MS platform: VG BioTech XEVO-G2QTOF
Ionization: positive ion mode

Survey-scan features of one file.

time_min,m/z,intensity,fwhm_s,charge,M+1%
8.33,113.014,2.1e2,7,-,-
8.33,147.930,1.3e2,4,-,-
8.34,163.041,2.3e2,3,-,-
8.34,335.190,1.4e2,4,-,-
8.36,139.984,1.7e2,3,-,-
8.36,148.059,1.5e2,6,-,-
8.36,90.511,1.3e2,5,-,-
8.37,443.317,3.6e2,4,-,-
8.37,139.990,3.0e2,3,-,-
8.37,325.238,2.9e2,4,1,24
8.37,153.128,1.7e2,5,-,-
8.37,128.952,1.2e2,3,-,-
8.37,90.503,2.1e2,2,-,-
8.37,213.184,1.6e2,5,-,-
8.37,182.964,1.5e2,2,-,-
8.37,178.991,1.2e2,5,-,-
8.38,281.243,2.6e2,7,-,-
8.38,112.521,1.4e2,1,-,-
8.38,158.002,1.3e2,6,-,-
8.39,199.986,1.3e2,4,-,-
8.39,139.993,1.5e2,2,-,-
8.39,367.150,1.4e2,2,-,-
8.39,279.229,3.1e2,2,-,-
8.39,156.990,1.7e2,3,-,-
8.39,211.170,1.6e2,1,-,-
8.39,295.230,1.6e2,2,-,-
8.40,297.244,2.7e2,2,-,-
8.41,110.020,2.2e2,2,-,-
8.41,163.039,2.7e2,5,-,-
8.41,188.977,1.6e2,1,-,-
8.41,139.986,2.4e2,2,-,-
8.41,353.271,1.8e2,2,-,-
8.41,102.033,1.5e2,3,-,-
8.41,169.975,1.2e2,4,-,-
8.42,281.254,2.4e2,2,-,-
8.42,186.954,1.4e2,1,-,-
8.42,91.502,2.1e2,4,-,-
8.43,516.335,1.3e2,2,-,-
8.43,295.226,1.4e2,2,-,-
8.44,195.997,1.8e2,2,-,-
8.44,199.171,1.3e2,2,-,-
8.44,131.533,1.2e2,3,-,-
8.45,163.036,2.2e2,3,-,-
8.45,223.993,1.3e2,2,-,-
8.45,91.503,2.4e2,3,-,-
8.45,141.984,2.2e2,4,-,-
8.45,171.149,1.7e2,7,-,-
8.45,186.982,2.8e2,2,-,-
8.45,251.200,2.1e2,2,-,-
8.45,153.130,1.5e2,1,-,-
8.46,281.247,2.3e2,2,-,-
8.46,182.979,1.2e2,3,-,-
8.46,190.955,1.5e2,3,-,-
8.47,417.239,2.1e2,2,-,-
8.47,281.241,2.1e2,2,-,-
8.47,435.252,1.6e2,2,-,-
8.47,143.959,1.2e2,1,-,-
8.47,251.204,1.5e2,2,-,-
8.47,113.014,2.3e2,1,-,-
8.47,417.247,2.2e2,3,-,-
8.47,110.017,1.8e2,2,-,-
8.47,279.224,1.7e2,2,-,-
8.48,147.931,2.5e2,4,-,-
8.48,171.137,1.6e2,1,-,-
8.48,476.277,1.4e2,2,-,-
8.48,149.932,1.3e2,2,-,-
8.48,295.231,1.3e2,3,-,-
8.49,184.984,3.9e2,5,-,-
8.49,224.165,1.4e2,1,-,-
8.49,142.123,1.4e2,1,-,-
8.49,297.242,2.6e2,2,-,-
8.49,140.994,1.4e2,6,-,-
8.50,113.017,1.9e2,1,-,-
8.50,213.148,1.8e2,4,-,-
8.50,114.015,1.3e2,3,-,-
8.51,518.321,3.0e2,3,-,-
8.51,267.176,1.8e2,2,-,-
8.51,188.960,1.6e2,4,-,-
8.51,156.987,1.5e2,2,-,-
8.51,128.949,1.2e2,4,-,-
8.53,279.230,3.6e2,4,-,-
8.53,110.020,2.7e2,6,-,-
8.53,181.121,1.8e2,3,-,-
8.53,498.320,1.2e2,2,-,-
8.54,186.979,1.8e2,5,-,-
8.54,181.125,2.3e2,3,-,-
8.55,130.049,1.5e2,6,-,-
8.55,281.253,2.1e2,4,-,-
8.55,169.976,2.2e2,1,-,-
8.55,564.405,1.4e2,4,-,-
8.55,267.173,1.2e2,2,-,-
8.56,156.990,1.7e2,4,-,-
8.57,141.984,3.0e2,1,1,13
8.57,353.271,2.3e2,3,-,-
8.57,160.096,1.3e2,3,-,-
8.57,367.154,1.2e2,2,-,-
8.57,102.033,1.6e2,1,-,-
8.57,381.076,1.3e2,2,-,-
8.57,195.992,1.3e2,2,-,-
8.58,224.170,1.6e2,1,-,-
8.58,91.503,1.8e2,2,-,-
8.58,335.196,1.8e2,3,-,-
8.58,227.200,1.7e2,2,-,-
8.58,169.086,1.4e2,2,-,-
8.59,213.184,1.8e2,1,-,-
8.59,190.958,1.5e2,3,-,-
8.59,353.259,1.4e2,2,-,-
8.60,199.167,1.4e2,2,-,-
8.60,147.930,2.4e2,1,-,-
8.61,186.978,1.9e2,2,-,-
8.61,142.120,1.5e2,3,-,-
8.61,153.130,1.2e2,2,-,-
8.61,279.237,3.1e2,3,-,-
8.61,223.985,1.8e2,4,-,-
8.61,251.199,1.5e2,2,-,-
8.62,182.961,1.6e2,3,-,-
8.62,188.954,1.4e2,7,-,-
8.62,353.264,1.3e2,1,-,-
8.62,163.038,3.1e2,4,-,-
8.63,224.162,1.5e2,7,-,-
8.63,148.062,1.3e2,2,-,-
8.64,153.127,1.2e2,1,-,-
8.64,281.251,1.7e2,3,-,-
8.64,186.984,1.6e2,3,-,-
8.64,112.518,2.4e2,6,-,-
8.64,171.146,1.6e2,1,-,-
8.64,469.265,1.5e2,1,1,38
8.64,297.237,1.4e2,1,-,-
8.65,169.976,1.4e2,4,-,-
8.66,90.502,3.3e2,2,-,-
8.66,149.927,1.9e2,1,-,-
8.66,469.254,1.8e2,1,-,-
8.66,342.303,1.3e2,1,-,-
8.66,158.984,1.2e2,5,-,-
8.66,188.961,1.5e2,8,-,-
8.66,251.199,1.9e2,1,-,-
8.66,476.272,1.8e2,1,-,-
8.67,158.960,3.0e2,4,-,-
8.67,131.534,1.8e2,1,-,-
8.67,148.059,1.6e2,1,-,-
8.67,128.950,1.2e2,3,-,-
8.68,190.957,1.6e2,4,-,-
8.68,227.200,1.8e2,6,-,-
8.71,518.327,3.9e2,4,1,30
8.71,110.018,1.9e2,5,-,-
8.71,142.124,1.6e2,2,-,-
8.72,110.020,2.4e2,7,-,-
8.72,223.990,2.1e2,6,-,-
8.72,160.100,1.2e2,5,-,-
8.72,186.954,1.3e2,4,-,-
8.73,141.985,3.2e2,4,-,-
8.73,225.187,1.4e2,1,-,-
8.73,213.186,1.3e2,6,-,-
8.73,186.977,1.3e2,2,-,-
8.74,297.248,2.3e2,1,-,-
8.74,112.520,2.4e2,2,-,-
8.74,130.050,2.3e2,2,-,-
8.74,190.957,2.1e2,2,-,-
8.74,158.963,2.0e2,3,-,-
8.74,335.200,1.6e2,4,-,-
8.74,329.249,1.5e2,3,-,-
8.75,224.166,2.3e2,2,-,-
8.76,279.230,3.7e2,2,-,-
8.76,182.959,1.8e2,4,-,-
8.76,297.237,1.6e2,2,-,-
8.76,190.955,1.2e2,2,-,-
8.77,112.517,3.0e2,2,-,-
8.77,141.981,2.6e2,3,-,-
8.77,223.986,1.8e2,2,-,-
8.78,132.532,1.2e2,1,-,-
8.78,186.981,3.1e2,5,-,-
8.78,281.243,2.5e2,1,-,-
8.78,223.990,2.1e2,4,-,-
8.78,171.149,1.4e2,1,-,-
8.79,112.520,2.4e2,2,-,-
8.79,110.024,1.8e2,1,-,-
8.79,128.106,1.3e2,3,-,-
8.80,130.050,1.7e2,3,-,-
8.81,223.994,1.2e2,1,-,-
8.81,293.211,1.2e2,2,-,-
8.81,279.231,3.0e2,2,-,-
8.81,297.247,1.9e2,2,-,-
8.81,114.015,1.5e2,2,-,-
8.81,158.001,1.4e2,2,-,-
8.81,102.035,1.3e2,1,-,-
8.82,153.130,1.4e2,2,-,-
8.82,186.985,2.0e2,3,-,-
8.82,131.531,1.4e2,3,-,-
8.83,284.912,1.4e2,1,-,-
8.83,149.929,1.2e2,3,-,-
8.84,224.164,2.6e2,11,-,-
8.84,275.202,1.8e2,7,-,-
8.84,113.016,2.8e2,5,-,-
8.84,171.153,1.4e2,1,-,-
8.84,190.956,1.5e2,1,-,-
8.85,147.931,1.2e2,5,-,-
8.85,112.517,2.7e2,3,-,-
8.85,140.992,1.4e2,2,-,-
8.86,178.989,1.5e2,2,-,-
8.86,182.965,1.4e2,3,-,-
8.88,158.964,1.8e2,4,-,-
8.88,140.999,1.4e2,3,-,-
8.88,94.046,1.2e2,3,-,-
8.88,223.986,1.5e2,4,-,-
8.88,190.962,1.2e2,3,-,-
8.89,91.504,2.9e2,3,-,-
8.89,335.192,1.6e2,3,-,-
8.92,149.930,2.0e2,1,-,-
8.92,163.037,2.5e2,3,-,-
8.93,142.123,1.7e2,10,-,-
8.93,277.219,1.5e2,1,-,-
8.93,158.004,1.3e2,2,-,-
8.93,281.246,2.9e2,3,-,-
8.94,112.522,2.6e2,2,-,-
8.94,156.991,1.8e2,1,-,-
8.94,158.965,1.6e2,2,-,-
8.94,163.040,2.2e2,2,-,-
8.94,153.127,1.6e2,1,-,-
8.94,297.242,2.8e2,4,-,-
8.94,329.243,1.3e2,1,-,-
8.94,353.214,1.2e2,2,-,-
8.95,279.227,2.4e2,1,-,-
8.95,335.190,1.7e2,3,-,-
8.95,130.046,1.4e2,4,-,-
8.96,178.990,1.3e2,1,-,-
8.96,186.980,2.7e2,1,-,-
8.96,110.021,2.3e2,3,-,-
8.96,224.167,3.2e2,1,-,-
8.96,190.955,1.4e2,5,-,-
8.97,255.230,1.7e2,2,-,-
8.97,153.125,1.8e2,2,-,-
8.97,140.996,1.5e2,2,-,-
8.97,160.981,1.3e2,2,-,-
8.97,353.207,1.2e2,3,-,-
8.98,277.213,1.7e2,2,-,-
8.98,297.236,1.6e2,2,-,-
8.98,223.989,1.3e2,2,-,-
8.98,131.533,1.8e2,3,-,-
8.99,165.983,1.4e2,5,-,-
8.99,112.518,2.5e2,3,-,-
8.99,227.202,1.6e2,2,-,-
8.99,158.965,1.6e2,2,-,-
9.00,153.128,1.8e2,5,-,-
9.00,140.994,1.2e2,2,-,-
9.00,148.059,1.4e2,1,-,-
9.00,102.031,1.2e2,3,-,-
9.01,182.963,1.4e2,3,-,-
9.01,158.985,1.2e2,4,-,-
9.01,149.929,1.7e2,1,-,-
9.02,163.041,2.3e2,2,-,-
9.02,223.991,2.1e2,2,-,-
9.02,190.960,1.5e2,1,-,-
9.02,281.245,1.8e2,1,-,-
9.02,171.150,1.4e2,1,-,-
9.02,128.105,1.8e2,3,-,-
9.02,149.927,1.5e2,4,-,-
9.03,279.233,3.2e2,6,-,-
9.03,91.505,2.1e2,2,-,-
9.03,131.532,1.8e2,3,-,-
9.03,130.050,1.4e2,3,-,-
9.03,91.501,2.1e2,10,-,-
9.06,213.186,1.4e2,2,-,-
9.06,114.015,1.2e2,2,-,-
9.06,199.168,2.6e2,1,-,-
9.07,186.981,3.2e2,2,-,-
9.07,158.957,2.1e2,3,-,-
9.07,188.959,1.4e2,4,-,-
9.08,186.978,2.3e2,2,-,-
9.08,479.290,1.7e2,1,-,-
9.08,90.502,2.4e2,2,-,-
9.08,148.060,1.3e2,3,-,-
9.08,147.931,1.9e2,3,-,-
9.08,99.510,1.5e2,2,-,-
9.08,130.049,1.4e2,4,-,-
9.08,353.201,1.2e2,2,-,-
9.09,113.016,2.6e2,5,-,-
9.09,156.990,1.8e2,6,-,-
9.10,281.249,3.1e2,2,-,-
9.11,224.167,2.1e2,3,-,-
9.11,284.912,1.5e2,2,-,-
9.12,182.960,1.6e2,3,-,-
9.13,297.243,2.2e2,1,-,-
9.13,140.994,2.0e2,2,-,-
9.13,521.357,1.7e2,3,-,-
9.13,142.121,1.3e2,2,-,-
9.14,112.519,2.3e2,2,-,-
9.14,156.986,2.1e2,2,-,-
9.14,195.994,1.6e2,4,-,-
9.15,102.034,1.3e2,2,-,-
9.15,188.960,1.5e2,1,-,-
9.16,139.984,2.3e2,2,-,-
9.16,279.231,2.4e2,4,-,-
9.16,143.958,1.9e2,1,-,-
9.16,147.929,1.5e2,2,-,-
9.17,186.983,3.0e2,2,-,-
9.17,520.321,2.6e2,2,-,-
9.17,131.533,1.9e2,9,-,-
9.17,141.981,1.9e2,2,-,-
9.17,110.022,1.6e2,2,-,-
9.18,141.985,1.7e2,1,-,-
9.18,149.023,1.7e2,2,-,-
9.18,147.932,1.3e2,4,-,-
9.19,353.272,2.7e2,5,-,-
9.19,158.958,1.9e2,6,-,-
9.19,241.215,1.3e2,4,-,-
9.20,186.978,2.6e2,8,-,-
9.20,158.962,2.0e2,6,-,-
9.20,142.122,1.6e2,3,-,-
9.20,297.248,1.5e2,3,-,-
9.20,353.209,1.4e2,2,-,-
9.22,139.991,3.2e2,5,-,-
9.22,110.020,1.9e2,2,-,-
9.22,190.961,1.2e2,6,-,-
9.23,140.998,1.9e2,4,-,-
9.23,188.959,1.5e2,4,-,-
9.24,102.033,1.5e2,3,-,-
9.24,190.955,1.4e2,3,-,-
9.24,113.099,1.7e2,1,-,-
9.24,148.062,1.3e2,3,-,-
9.25,279.233,3.0e2,2,-,-
9.26,91.502,2.2e2,4,-,-
9.26,255.227,2.1e2,1,-,-
9.26,141.983,2.0e2,6,-,-
9.26,186.985,1.6e2,3,-,-
9.26,224.163,2.9e2,4,-,-
9.27,113.016,3.6e2,2,-,-
9.27,255.234,1.9e2,2,-,-
9.27,281.254,1.6e2,1,-,-
9.27,199.173,1.4e2,2,-,-
9.27,355.101,1.3e2,2,-,-
9.28,112.520,2.2e2,3,-,-
9.28,223.991,1.7e2,4,-,-
9.28,131.537,1.2e2,4,-,-
9.29,110.021,2.0e2,4,-,-
9.29,279.240,1.8e2,1,-,-
9.29,182.964,1.7e2,2,-,-
9.30,149.929,1.6e2,8,-,-
9.31,151.036,1.4e2,3,-,-
9.31,195.993,1.3e2,3,-,-
9.31,114.017,1.5e2,2,-,-
9.31,158.958,1.5e2,2,-,-
9.31,327.374,1.4e2,3,-,-
9.32,130.051,1.4e2,4,-,-
9.33,326.366,2.1e2,3,-,-
9.33,255.231,1.6e2,2,-,-
9.33,147.932,1.6e2,2,-,-
9.33,190.953,1.3e2,3,-,-
9.33,99.512,1.5e2,5,-,-
9.33,131.530,1.2e2,5,-,-
9.34,141.987,1.5e2,1,-,-
9.34,113.099,1.2e2,2,-,-
9.34,381.081,1.6e2,2,-,-
9.34,158.960,1.5e2,1,-,-
9.34,140.997,1.4e2,3,-,-
9.35,188.956,1.8e2,5,-,-
9.35,132.530,1.3e2,5,-,-
9.35,110.019,2.4e2,2,-,-
9.35,158.967,1.3e2,2,-,-
9.35,522.352,1.2e2,1,-,-
9.36,281.252,1.8e2,4,-,-
9.36,223.989,1.9e2,5,-,-
9.36,163.037,1.8e2,3,-,-
9.39,195.995,1.7e2,3,-,-
9.40,227.200,1.2e2,4,-,-
9.40,91.503,3.5e2,1,-,-
9.40,335.200,1.3e2,2,-,-
9.41,224.166,2.1e2,3,-,-
9.41,94.045,1.6e2,2,-,-
9.41,165.981,1.2e2,2,-,-
9.41,142.122,1.6e2,12,-,-
9.41,131.534,1.9e2,4,-,-
9.41,195.992,1.5e2,3,-,-
9.42,279.238,2.8e2,3,-,-
9.42,130.049,1.6e2,5,-,-
9.42,149.929,1.6e2,4,-,-
9.42,160.095,1.4e2,6,-,-
9.42,326.382,2.8e2,3,-,-
9.42,171.144,1.5e2,2,-,-
9.43,158.961,2.4e2,1,-,-
9.43,110.021,1.6e2,3,-,-
9.43,141.983,2.8e2,3,-,-
9.43,148.061,1.5e2,5,-,-
9.44,281.247,2.5e2,7,-,-
9.44,153.125,1.5e2,3,-,-
9.45,149.933,1.9e2,2,-,-
9.45,158.963,1.8e2,2,-,-
9.45,186.982,3.8e2,2,-,-
9.46,255.230,3.0e2,2,-,-
9.46,182.962,2.0e2,2,-,-
9.46,223.985,1.7e2,4,-,-
9.46,114.017,1.2e2,4,-,-
9.47,158.958,2.0e2,2,-,-
9.47,109.522,1.4e2,2,-,-
9.47,449.107,1.3e2,2,-,-
9.48,132.532,1.4e2,2,-,-
9.48,284.912,1.6e2,1,-,-
9.48,255.236,1.6e2,2,-,-
9.49,186.978,2.0e2,1,-,-
9.49,224.166,2.7e2,4,-,-
9.50,140.994,3.0e2,1,-,-
